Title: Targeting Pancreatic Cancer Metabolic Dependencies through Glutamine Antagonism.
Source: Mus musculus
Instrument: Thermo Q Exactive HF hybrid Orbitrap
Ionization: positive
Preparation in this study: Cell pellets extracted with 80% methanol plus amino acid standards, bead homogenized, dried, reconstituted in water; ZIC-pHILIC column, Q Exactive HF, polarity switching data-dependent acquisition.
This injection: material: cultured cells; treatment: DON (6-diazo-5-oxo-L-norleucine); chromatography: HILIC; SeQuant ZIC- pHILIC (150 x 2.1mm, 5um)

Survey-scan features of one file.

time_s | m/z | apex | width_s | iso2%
918 | 831.0286 | 5.3e4 | 9 | -
918 | 296.9976 | 4.3e4 | 12 | -
920 | 168.0688 | 9.9e4 | 50 | -
920 | 121.8638 | 4.9e4 | 10 | -
920 | 618.1972 | 4.7e4 | 18 | -
922 | 77.9960 | 4.4e4 | 18 | -
922 | 78.0070 | 3.6e4 | 19 | -
923 | 248.0212 | 4.3e4 | 10 | -
923 | 204.0868 | 3.6e4 | 22 | -
924 | 254.9382 | 5.0e4 | 31 | -
924 | 256.9271 | 4.5e4 | 16 | -
925 | 137.9831 | 8.8e4 | 14 | -
925 | 133.0277 | 4.9e4 | 9 | -
925 | 236.9280 | 3.7e4 | 14 | -
925 | 78.0178 | 3.6e4 | 8 | -
927 | 220.9154 | 3.9e4 | 17 | -
927 | 211.9843 | 3.2e4 | 14 | -
927 | 212.2080 | 3.2e4 | 26 | -
928 | 290.0715 | 5.6e4 | 17 | -
928 | 139.1229 | 4.5e4 | 85 | -
928 | 252.9766 | 3.6e4 | 14 | -
928 | 244.1903 | 3.4e4 | 137 | -
929 | 226.1797 | 1.0e5 | 133 | -
929 | 121.9049 | 4.3e4 | 12 | -
929 | 183.9651 | 3.4e4 | 21 | -
929 | 212.2063 | 3.3e4 | 43 | -
929 | 77.9935 | 3.3e4 | 12 | -
930 | 262.8873 | 2.0e5 | 21 | -
930 | 212.0385 | 1.4e5 | 18 | -
930 | 382.8359 | 4.2e4 | 19 | -
930 | 121.8812 | 3.8e4 | 8 | -
932 | 198.9434 | 1.2e5 | 26 | -
932 | 831.1100 | 3.6e4 | 18 | -
932 | 111.0919 | 3.5e4 | 87 | -
933 | 212.1518 | 1.4e5 | 15 | -
933 | 171.1491 | 9.6e4 | 162 | -
933 | 354.0253 | 4.7e4 | 18 | -
933 | 78.0166 | 3.8e4 | 6 | -
933 | 205.1546 | 3.8e4 | 16 | -
934 | 318.8917 | 3.3e4 | 14 | -
936 | 212.0407 | 9.6e4 | 8 | -
937 | 164.9205 | 1.3e5 | 31 | -
939 | 444.0300 | 1.3e5 | 22 | -
939 | 152.0566 | 7.7e4 | 97 | -
939 | 121.8823 | 4.6e4 | 9 | -
939 | 123.9644 | 3.2e4 | 141 | -
941 | 121.8605 | 4.0e4 | 22 | -
941 | 158.1539 | 3.6e4 | 111 | -
942 | 212.1503 | 1.1e5 | 17 | -
944 | 94.0656 | 1.0e5 | 24 | -
944 | 78.0169 | 3.2e4 | 19 | -
945 | 406.1443 | 6.1e4 | 14 | -
946 | 121.9059 | 3.4e4 | 23 | -
949 | 156.0767 | 8.8e4 | 98 | -
949 | 121.8844 | 4.3e4 | 6 | -
952 | 121.8610 | 3.5e4 | 28 | -
953 | 130.9665 | 5.6e4 | 154 | -
954 | 121.9663 | 8.8e4 | 135 | -
954 | 392.1284 | 7.4e4 | 16 | -
957 | 121.8830 | 3.9e4 | 13 | -
958 | 906.5777 | 4.2e4 | 9 | -
960 | 262.9062 | 6.4e4 | 68 | -
962 | 165.0880 | 1.4e5 | 83 | -
962 | 212.0391 | 8.9e4 | 24 | -
964 | 300.8908 | 5.0e4 | 68 | -
966 | 215.0156 | 2.2e5 | 33 | -
968 | 130.1590 | 1.3e5 | 132 | -
968 | 474.9896 | 4.4e4 | 52 | -
969 | 175.1441 | 1.0e5 | 25 | -
969 | 640.0431 | 5.1e4 | 18 | -
969 | 121.9052 | 3.4e4 | 21 | -
970 | 121.8850 | 3.7e4 | 9 | -
972 | 831.1937 | 3.7e4 | 14 | -
972 | 78.0165 | 3.3e4 | 28 | -
972 | 378.1128 | 3.3e4 | 15 | -
977 | 831.2821 | 4.8e4 | 8 | -
978 | 214.6465 | 5.0e4 | 24 | -
978 | 121.8612 | 3.3e4 | 37 | -
981 | 212.0403 | 6.6e4 | 17 | -
981 | 121.8794 | 3.6e4 | 5 | -
982 | 212.1514 | 8.5e4 | 9 | -
990 | 185.1284 | 1.9e5 | 23 | -
990 | 369.2482 | 8.5e4 | 24 | -
990 | 147.9836 | 7.3e4 | 140 | -
990 | 121.8837 | 3.4e4 | 16 | -
994 | 78.0158 | 3.5e4 | 28 | -
995 | 145.9854 | 2.1e5 | 137 | -
998 | 357.2483 | 1.6e5 | 24 | -
998 | 330.0718 | 1.0e5 | 111 | -
1001 | 298.1866 | 1.9e5 | 29 | -
1003 | 103.9557 | 1.3e5 | 119 | -
1003 | 77.9932 | 3.6e4 | 12 | -
1003 | 121.8816 | 3.6e4 | 11 | -
1003 | 121.8598 | 3.5e4 | 17 | -
1005 | 121.9038 | 3.7e4 | 15 | -
1005 | 78.0161 | 3.4e4 | 18 | -
1006 | 172.1159 | 6.8e4 | 175 | -
1007 | 603.0214 | 1.5e5 | 16 | -
1007 | 598.0660 | 1.3e5 | 16 | -
1007 | 341.0021 | 9.2e4 | 35 | -
1007 | 97.0288 | 4.4e4 | 15 | -
1009 | 625.0032 | 7.8e4 | 17 | -
1009 | 422.0341 | 6.1e4 | 16 | -
1009 | 362.9837 | 4.6e4 | 53 | -
1009 | 212.0410 | 4.3e4 | 13 | -
1009 | 378.1130 | 3.2e4 | 17 | -
1010 | 212.1501 | 8.9e4 | 23 | -
1011 | 76.0764 | 3.6e4 | 31 | -
1013 | 121.8830 | 4.3e4 | 13 | -
1013 | 121.8614 | 3.6e4 | 15 | -
1014 | 250.0377 | 1.2e5 | 16 | -
1015 | 121.9054 | 3.5e4 | 17 | -
1021 | 203.1504 | 3.7e4 | 15 | -
1023 | 709.9317 | 3.8e4 | 19 | -
1023 | 78.0176 | 3.3e4 | 8 | -
1024 | 144.9276 | 3.6e4 | 42 | -
1027 | 831.1960 | 3.7e4 | 7 | -
1027 | 121.9061 | 3.3e4 | 15 | -
1029 | 212.1491 | 6.4e4 | 9 | -
1030 | 86.1112 | 5.2e4 | 8 | -
1030 | 152.0916 | 5.0e4 | 52 | -
1033 | 86.0824 | 8.6e4 | 7 | -
1033 | 77.9945 | 3.5e4 | 11 | -
1034 | 212.0405 | 5.6e4 | 9 | -
1034 | 121.8614 | 4.0e4 | 23 | -
1034 | 78.0165 | 3.7e4 | 20 | -
1034 | 212.0337 | 3.3e4 | 15 | -
1035 | 212.1509 | 7.5e4 | 21 | -
1035 | 78.0177 | 4.0e4 | 20 | -
1037 | 86.1113 | 1.4e5 | 13 | -
1037 | 160.1807 | 4.0e4 | 38 | -
1038 | 103.9557 | 1.1e5 | 122 | -
1038 | 198.9432 | 3.6e4 | 36 | -
1039 | 612.6918 | 3.9e4 | 16 | -
1040 | 121.8832 | 6.1e4 | 19 | -
1040 | 659.8998 | 5.2e4 | 18 | -
1040 | 659.8219 | 4.8e4 | 7 | -
1040 | 86.1256 | 4.3e4 | 15 | -
1040 | 612.9802 | 3.3e4 | 12 | -
1042 | 136.0619 | 6.0e4 | 12 | -
1042 | 121.9059 | 5.0e4 | 5 | -
1042 | 78.0170 | 4.7e4 | 8 | -
1042 | 77.9935 | 4.5e4 | 11 | -
1043 | 86.0823 | 1.6e5 | 7 | -
1043 | 86.1115 | 1.4e5 | 8 | -
1043 | 830.9471 | 4.6e4 | 7 | -
1043 | 714.8924 | 3.7e4 | 23 | -
1043 | 252.0482 | 3.4e4 | 44 | -
1044 | 193.0946 | 4.8e4 | 42 | -
1044 | 714.7236 | 4.6e4 | 21 | -
1044 | 86.0678 | 4.3e4 | 16 | -
1046 | 86.1115 | 1.9e5 | 4 | -
1046 | 659.6728 | 4.5e4 | 12 | -
1046 | 78.0063 | 4.2e4 | 18 | -
1047 | 86.0836 | 8.9e4 | 9 | -
1047 | 86.1257 | 5.8e4 | 14 | -
1047 | 152.0917 | 4.5e4 | 105 | -
1048 | 86.1112 | 2.1e5 | 6 | -
1048 | 121.8836 | 5.3e4 | 10 | -
1048 | 906.4826 | 4.2e4 | 8 | -
1050 | 714.6400 | 6.0e4 | 28 | -
1050 | 714.8062 | 6.0e4 | 10 | -
1050 | 77.9954 | 4.7e4 | 8 | -
1050 | 779.5165 | 4.0e4 | 12 | -
1050 | 779.6042 | 3.5e4 | 13 | -
1051 | 87.0938 | 1.5e5 | 16 | -
1051 | 121.8853 | 7.0e4 | 26 | -
1051 | 121.9078 | 5.0e4 | 9 | -
1051 | 659.7450 | 4.4e4 | 29 | -
1052 | 831.1956 | 3.9e4 | 24 | -
1052 | 714.3897 | 3.9e4 | 7 | -
1052 | 69.0706 | 3.9e4 | 33 | -
1052 | 831.1136 | 3.5e4 | 44 | -
1053 | 86.0874 | 3.4e4 | 30 | -
1053 | 198.9436 | 3.4e4 | 12 | -
1055 | 121.8839 | 7.1e4 | 14 | -
1055 | 88.1035 | 6.3e4 | 33 | -
1055 | 78.0169 | 5.6e4 | 9 | -
1055 | 121.9058 | 5.6e4 | 12 | -
1055 | 77.9938 | 4.4e4 | 8 | -
1055 | 78.0062 | 4.3e4 | 18 | -
1055 | 80.0501 | 3.4e4 | 41 | -
1056 | 86.1112 | 2.1e5 | 5 | -
1056 | 87.0938 | 1.7e5 | 8 | -
1056 | 86.1260 | 5.9e4 | 28 | -
1056 | 487.5441 | 3.5e4 | 32 | -
1057 | 86.0826 | 2.1e5 | 19 | -
1057 | 86.1116 | 1.8e5 | 8 | -
1057 | 714.5578 | 5.1e4 | 20 | -
1057 | 779.6982 | 3.6e4 | 15 | -
1059 | 121.8619 | 5.8e4 | 14 | -
1059 | 212.0398 | 5.6e4 | 19 | -
1059 | 77.9946 | 4.9e4 | 8 | -
1059 | 78.0175 | 4.8e4 | 7 | -
1059 | 212.0331 | 3.2e4 | 28 | -
1060 | 86.1117 | 1.3e5 | 15 | -
1060 | 87.1028 | 6.5e4 | 37 | -
1060 | 121.9070 | 4.8e4 | 5 | -
1060 | 714.4730 | 3.8e4 | 11 | -
1063 | 146.1651 | 5.6e4 | 54 | -
1064 | 121.8643 | 4.9e4 | 7 | -
1064 | 78.0186 | 4.4e4 | 9 | -
1064 | 831.0268 | 3.6e4 | 9 | -
1064 | 78.0067 | 3.5e4 | 24 | -
1065 | 121.8857 | 6.0e4 | 18 | -
1065 | 77.9952 | 4.2e4 | 5 | -
1067 | 121.8632 | 5.2e4 | 40 | -
1067 | 121.9078 | 4.6e4 | 11 | -
1067 | 78.0177 | 4.2e4 | 20 | -
1067 | 86.0683 | 4.2e4 | 13 | -
1069 | 906.3940 | 3.9e4 | 15 | -
1069 | 659.6689 | 3.5e4 | 34 | -
1071 | 344.1837 | 5.1e4 | 27 | -
1071 | 714.7239 | 4.7e4 | 13 | -
1072 | 70.0658 | 2.5e5 | 31 | -
1073 | 121.9076 | 3.5e4 | 17 | -
1075 | 242.9068 | 3.8e4 | 68 | -
1075 | 212.0336 | 3.3e4 | 15 | -
1076 | 134.1005 | 7.8e4 | 25 | -
1076 | 156.0767 | 4.6e4 | 126 | -
1076 | 146.1651 | 4.3e4 | 9 | -
1079 | 86.0830 | 3.9e4 | 9 | -
1079 | 160.1808 | 3.8e4 | 28 | -
1081 | 212.0402 | 4.8e4 | 7 | -
1083 | 714.8923 | 3.8e4 | 13 | -
1083 | 212.0337 | 3.2e4 | 23 | -
1084 | 189.1345 | 2.0e5 | 19 | -
1085 | 212.1496 | 5.9e4 | 5 | -
1085 | 121.9084 | 3.3e4 | 17 | -
1087 | 255.0968 | 8.1e4 | 33 | -
1087 | 121.8863 | 4.4e4 | 7 | -
1087 | 77.9957 | 4.0e4 | 29 | -
1087 | 121.8644 | 3.4e4 | 33 | -
1088 | 354.0347 | 4.7e4 | 264 | -
1089 | 121.8870 | 4.0e4 | 8 | -
1092 | 212.0402 | 6.0e4 | 11 | -
1093 | 714.7260 | 4.4e4 | 16 | -
1095 | 123.5943 | 6.4e4 | 22 | -
1096 | 144.1019 | 1.7e5 | 23 | -
1096 | 212.1495 | 6.4e4 | 14 | -
1098 | 139.1229 | 3.6e4 | 82 | -
1105 | 212.0405 | 5.2e4 | 12 | -
1106 | 121.8870 | 3.9e4 | 19 | -
1109 | 212.1514 | 7.1e4 | 11 | -
1109 | 212.0340 | 4.1e4 | 49 | -
1109 | 612.7664 | 4.0e4 | 9 | -
1115 | 121.8881 | 3.4e4 | 36 | -
1119 | 325.1596 | 1.6e5 | 23 | -
1121 | 347.1413 | 6.6e4 | 23 | -
1122 | 220.9251 | 1.7e5 | 216 | -
1125 | 710.0739 | 4.1e4 | 28 | -
1132 | 212.1488 | 4.6e4 | 7 | -
1132 | 252.0482 | 3.9e4 | 60 | -
1134 | 193.0948 | 7.7e4 | 54 | -
1134 | 212.1521 | 7.2e4 | 22 | -
1136 | 405.1980 | 4.8e4 | 140 | -
1145 | 121.8885 | 4.3e4 | 15 | -
1148 | 710.2196 | 3.9e4 | 24 | -
1149 | 121.8864 | 4.8e4 | 16 | -
1149 | 77.9962 | 3.9e4 | 15 | -
1152 | 445.1633 | 6.2e4 | 105 | -
1152 | 123.9644 | 3.9e4 | 88 | -
1152 | 121.8632 | 3.8e4 | 13 | -
1152 | 212.0337 | 3.6e4 | 15 | -
1153 | 78.0187 | 4.3e4 | 16 | -
1153 | 152.0566 | 4.0e4 | 340 | -
1154 | 212.1502 | 8.8e4 | 5 | -
1154 | 78.0183 | 4.2e4 | 11 | -
1154 | 78.0075 | 3.7e4 | 16 | -
1156 | 212.0388 | 9.1e4 | 40 | -
1156 | 154.1298 | 4.8e4 | 21 | -
1156 | 148.1097 | 3.4e4 | 20 | -
1156 | 487.5546 | 3.2e4 | 30 | -
1157 | 129.1023 | 1.6e5 | 24 | -
1157 | 136.1000 | 9.6e4 | 25 | -
1157 | 121.8868 | 5.8e4 | 7 | -
1157 | 77.9963 | 3.8e4 | 20 | -
1157 | 112.0758 | 3.4e4 | 24 | -
1158 | 121.9093 | 4.5e4 | 23 | -
1160 | 199.0907 | 2.1e5 | 22 | -
1160 | 154.1236 | 1.8e5 | 22 | -
1160 | 212.1512 | 9.6e4 | 41 | -
1160 | 231.0691 | 5.3e4 | 24 | -
1160 | 423.1811 | 4.9e4 | 17 | -
1160 | 121.8659 | 4.6e4 | 16 | -
1160 | 89.0917 | 4.3e4 | 22 | -
1160 | 158.1539 | 3.9e4 | 118 | -
1160 | 262.9062 | 3.2e4 | 119 | -
1161 | 121.8877 | 5.8e4 | 9 | -
1161 | 78.0195 | 4.8e4 | 8 | -
1161 | 191.1024 | 4.0e4 | 22 | -
1161 | 709.7893 | 3.6e4 | 29 | -
1162 | 215.0936 | 7.2e4 | 153 | -
1162 | 168.0688 | 6.3e4 | 101 | -
1162 | 212.0337 | 3.5e4 | 5 | -
1162 | 239.0830 | 3.2e4 | 21 | -
1164 | 214.0983 | 1.5e5 | 372 | -
1164 | 137.1161 | 1.2e5 | 21 | -
1164 | 77.9966 | 4.9e4 | 16 | -
1164 | 78.0079 | 3.6e4 | 18 | -
1164 | 621.3162 | 3.5e4 | 31 | -
1165 | 78.0185 | 4.3e4 | 5 | -
1165 | 121.8653 | 4.2e4 | 7 | -
1166 | 121.8903 | 3.7e4 | 7 | -
1166 | 78.0195 | 3.5e4 | 27 | -
1168 | 212.0403 | 8.0e4 | 17 | -
1168 | 121.9104 | 4.3e4 | 22 | -
1169 | 212.0337 | 3.4e4 | 8 | -
1170 | 121.8894 | 4.6e4 | 13 | -
1170 | 78.0087 | 3.3e4 | 23 | -
1173 | 212.0385 | 8.5e4 | 9 | -
1174 | 77.9970 | 4.1e4 | 35 | -
1174 | 121.8656 | 3.8e4 | 25 | -
1177 | 121.8664 | 3.5e4 | 4 | -
1180 | 252.1624 | 6.2e4 | 29 | -
1181 | 121.8883 | 4.5e4 | 16 | -
1181 | 121.9111 | 3.5e4 | 23 | -
1185 | 252.0485 | 3.6e4 | 23 | -
1185 | 180.9037 | 3.2e4 | 31 | -
1189 | 103.9557 | 9.3e4 | 8 | -
1189 | 121.9075 | 3.2e4 | 5 | -
1190 | 251.0538 | 4.2e4 | 118 | -
1200 | 78.0079 | 3.4e4 | 9 | -
1202 | 242.9069 | 4.5e4 | 275 | -
1202 | 89.1078 | 4.1e4 | 48 | -
1206 | 103.9556 | 1.3e5 | 15 | -
1206 | 185.0802 | 7.2e4 | 17 | -
1209 | 121.9075 | 6.4e4 | 13 | -
1209 | 163.1328 | 6.3e4 | 192 | -
1209 | 77.9953 | 5.6e4 | 7 | -
1209 | 70.0657 | 4.5e4 | 34 | -
1209 | 621.4420 | 3.3e4 | 17 | -
1209 | 180.9039 | 3.3e4 | 28 | -
1209 | 125.1074 | 3.2e4 | 67 | -
1210 | 121.8875 | 7.9e4 | 23 | -
1210 | 121.9095 | 5.9e4 | 16 | -
1210 | 78.0193 | 5.7e4 | 8 | -
1210 | 78.0077 | 4.8e4 | 13 | -
1210 | 75.0760 | 3.7e4 | 8 | -
1212 | 130.0974 | 2.3e5 | 27 | -
1212 | 175.1604 | 1.2e5 | 16 | -
1212 | 239.1386 | 5.2e4 | 284 | -
1213 | 158.0923 | 2.4e5 | 30 | -
1213 | 121.8834 | 6.8e4 | 7 | -
1213 | 78.0174 | 6.4e4 | 11 | -
1213 | 86.0606 | 4.9e4 | 371 | -
1213 | 121.8619 | 4.3e4 | 17 | -
1213 | 217.1068 | 3.3e4 | 126 | -
1214 | 77.9959 | 6.3e4 | 15 | -
1214 | 168.9460 | 3.3e4 | 20 | -
1216 | 219.0823 | 7.8e4 | 21 | -
1216 | 121.8646 | 7.5e4 | 17 | -
1216 | 78.0184 | 6.9e4 | 7 | -
1216 | 70.0658 | 5.9e4 | 26 | -
1216 | 78.0070 | 5.5e4 | 12 | -
1216 | 75.0760 | 4.8e4 | 10 | -
1216 | 487.5493 | 4.6e4 | 13 | -
1216 | 709.7884 | 4.2e4 | 24 | -
1216 | 78.0296 | 3.3e4 | 7 | -
1216 | 164.9204 | 3.2e4 | 54 | -
1217 | 185.0358 | 3.9e4 | 26 | -
1217 | 241.1541 | 3.8e4 | 69 | -
1218 | 386.2051 | 2.4e5 | 29 | -
1218 | 88.0762 | 1.6e5 | 22 | -
1220 | 207.1090 | 2.3e5 | 22 | -
1220 | 197.1006 | 1.6e5 | 26 | -
1220 | 103.9557 | 1.3e5 | 45 | -
1220 | 175.0774 | 1.0e5 | 16 | -
1220 | 229.0908 | 9.8e4 | 23 | -
1220 | 212.0396 | 9.2e4 | 20 | -
1220 | 709.9330 | 6.4e4 | 13 | -
1220 | 618.1962 | 5.0e4 | 8 | -
1220 | 121.8670 | 4.5e4 | 9 | -
1220 | 487.5596 | 4.5e4 | 8 | -
1221 | 212.1519 | 8.5e4 | 8 | -
1221 | 121.8888 | 7.7e4 | 9 | -
1221 | 121.8668 | 5.5e4 | 6 | -
1221 | 78.0201 | 5.5e4 | 6 | -
1221 | 229.1166 | 4.0e4 | 23 | -
1221 | 121.9120 | 3.6e4 | 8 | -
1221 | 219.1082 | 3.6e4 | 23 | -
1221 | 185.7246 | 3.2e4 | 13 | -
1222 | 122.0845 | 1.7e5 | 29 | -
1222 | 185.1731 | 1.4e5 | 8 | -
1222 | 121.9103 | 7.1e4 | 14 | -
1222 | 244.1902 | 4.2e4 | 106 | -
1222 | 185.2189 | 3.4e4 | 17 | -
1223 | 121.8869 | 8.4e4 | 23 | -
1223 | 175.0759 | 7.0e4 | 12 | -
1223 | 78.0196 | 6.6e4 | 5 | -
1223 | 257.1485 | 3.7e4 | 151 | -
1225 | 121.8644 | 6.5e4 | 24 | -
1225 | 77.9963 | 6.3e4 | 29 | -
1225 | 78.0077 | 5.7e4 | 19 | -
1225 | 185.2175 | 3.6e4 | 21 | -
1225 | 142.0861 | 3.3e4 | 136 | -
1226 | 185.1714 | 9.5e4 | 6 | -
1226 | 121.9075 | 6.8e4 | 14 | -
1226 | 75.0761 | 6.3e4 | 18 | -
1226 | 77.9953 | 6.0e4 | 9 | -
